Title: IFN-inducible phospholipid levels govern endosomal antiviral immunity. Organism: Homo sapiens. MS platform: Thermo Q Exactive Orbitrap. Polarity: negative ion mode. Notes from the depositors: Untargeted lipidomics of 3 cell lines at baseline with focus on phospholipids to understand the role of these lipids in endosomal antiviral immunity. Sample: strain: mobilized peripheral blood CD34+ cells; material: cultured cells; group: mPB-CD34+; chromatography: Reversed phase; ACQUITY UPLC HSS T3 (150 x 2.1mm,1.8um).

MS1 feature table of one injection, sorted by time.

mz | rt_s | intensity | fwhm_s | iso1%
881.5224 | 620 | 1.4e4 | 15 | -
575.1862 | 620 | 1.3e4 | 14 | -
402.1332 | 620 | 1.2e4 | 50 | -
501.2443 | 620 | 1.2e4 | 6 | -
483.3296 | 620 | 1.1e4 | 38 | -
575.2403 | 620 | 1.1e4 | 50 | -
295.2289 | 620 | 1.0e4 | 22 | -
461.0994 | 620 | 9.7e3 | 10 | -
708.5296 | 620 | 9.5e3 | 10 | -
242.8734 | 620 | 9.0e3 | 14 | -
810.5310 | 622 | 3.7e4 | 121 | 50
845.6512 | 622 | 3.2e4 | 22 | -
776.5869 | 622 | 2.6e4 | 121 | -
714.5472 | 622 | 2.5e4 | 190 | -
465.1765 | 622 | 2.4e4 | 7 | -
685.4032 | 622 | 2.1e4 | 6 | -
463.2007 | 622 | 2.0e4 | 6 | -
268.0693 | 622 | 1.1e4 | 59 | -
795.5935 | 622 | 1.0e4 | 19 | -
165.8369 | 622 | 9.0e3 | 104 | -
794.5446 | 622 | 8.6e3 | 18 | -
171.0663 | 622 | 8.1e3 | 25 | -
877.6314 | 622 | 8.1e3 | 14 | -
766.5809 | 623 | 1.2e4 | 53 | -
838.5603 | 623 | 1.1e4 | 97 | -
353.2170 | 623 | 9.8e3 | 36 | -
796.5902 | 625 | 2.1e4 | 98 | -
746.5654 | 625 | 2.0e4 | 231 | -
855.6652 | 625 | 8.9e3 | 11 | -
681.5809 | 626 | 8.8e3 | 19 | -
915.6104 | 627 | 2.0e4 | 17 | -
172.9576 | 627 | 1.5e4 | 227 | -
722.5157 | 627 | 9.2e3 | 18 | -
189.0168 | 627 | 8.7e3 | 10 | -
541.3074 | 627 | 7.7e3 | 8 | -
743.6009 | 629 | 3.8e4 | 10 | -
826.5632 | 629 | 1.4e4 | 74 | -
383.3544 | 629 | 1.3e4 | 11 | -
211.1705 | 629 | 1.1e4 | 17 | -
858.5869 | 629 | 1.1e4 | 15 | -
707.5959 | 630 | 3.2e4 | 28 | 52
544.2819 | 630 | 2.9e4 | 135 | -
758.5731 | 630 | 2.2e4 | 87 | -
859.6283 | 630 | 1.6e4 | 98 | -
282.2450 | 630 | 1.2e4 | 179 | -
397.1503 | 630 | 1.1e4 | 40 | -
701.5969 | 630 | 7.9e3 | 7 | -
1151.7102 | 632 | 3.6e4 | 6 | -
690.6072 | 632 | 1.9e4 | 24 | -
774.5689 | 632 | 1.1e4 | 11 | -
425.1824 | 632 | 9.9e3 | 13 | -
289.9466 | 632 | 8.1e3 | 8 | -
850.6485 | 633 | 1.2e4 | 87 | -
856.6479 | 633 | 1.0e4 | 17 | -
224.9329 | 633 | 8.8e3 | 17 | -
324.1558 | 633 | 8.1e3 | 11 | -
698.5163 | 633 | 8.0e3 | 15 | -
451.3106 | 633 | 7.9e3 | 11 | -
752.5634 | 634 | 3.5e4 | 224 | -
871.6656 | 634 | 1.1e4 | 13 | -
704.6227 | 634 | 1.1e4 | 17 | -
807.5527 | 634 | 1.1e4 | 13 | -
231.9441 | 634 | 1.0e4 | 14 | -
494.3623 | 634 | 9.0e3 | 13 | -
873.7091 | 634 | 8.1e3 | 17 | -
437.1092 | 634 | 7.8e3 | 14 | -
225.1500 | 634 | 7.8e3 | 11 | -
858.6260 | 636 | 2.5e4 | 114 | -
655.5658 | 636 | 9.5e3 | 7 | -
288.9485 | 637 | 1.0e4 | 31 | -
916.6273 | 637 | 8.4e3 | 13 | -
151.0507 | 637 | 8.1e3 | 13 | -
806.5893 | 638 | 4.1e4 | 138 | -
701.5377 | 638 | 1.9e4 | 121 | -
643.4179 | 638 | 1.4e4 | 20 | -
868.6914 | 638 | 1.4e4 | 22 | -
469.2675 | 638 | 9.8e3 | 18 | -
599.2523 | 638 | 9.4e3 | 21 | -
695.6418 | 640 | 3.4e4 | 27 | -
405.3053 | 640 | 1.7e4 | 273 | -
178.8801 | 640 | 1.2e4 | 54 | -
831.6343 | 641 | 2.5e4 | 96 | -
765.5868 | 641 | 2.1e4 | 164 | -
854.6759 | 641 | 1.7e4 | 28 | -
223.9350 | 641 | 1.1e4 | 61 | -
371.1560 | 641 | 9.1e3 | 7 | -
864.5377 | 641 | 8.5e3 | 28 | -
517.3707 | 643 | 3.2e4 | 4 | -
684.6092 | 643 | 1.8e4 | 31 | -
770.5729 | 643 | 1.6e4 | 100 | -
646.2961 | 643 | 1.3e4 | 114 | -
616.3217 | 643 | 1.0e4 | 14 | -
723.4983 | 643 | 1.0e4 | 25 | -
203.0238 | 643 | 9.6e3 | 29 | -
811.5697 | 644 | 3.5e4 | 49 | -
561.2249 | 644 | 3.2e4 | 81 | 52
516.2201 | 644 | 1.8e4 | 70 | -
808.5171 | 644 | 1.6e4 | 90 | -
481.2858 | 644 | 1.4e4 | 49 | -
215.0516 | 644 | 1.2e4 | 28 | -
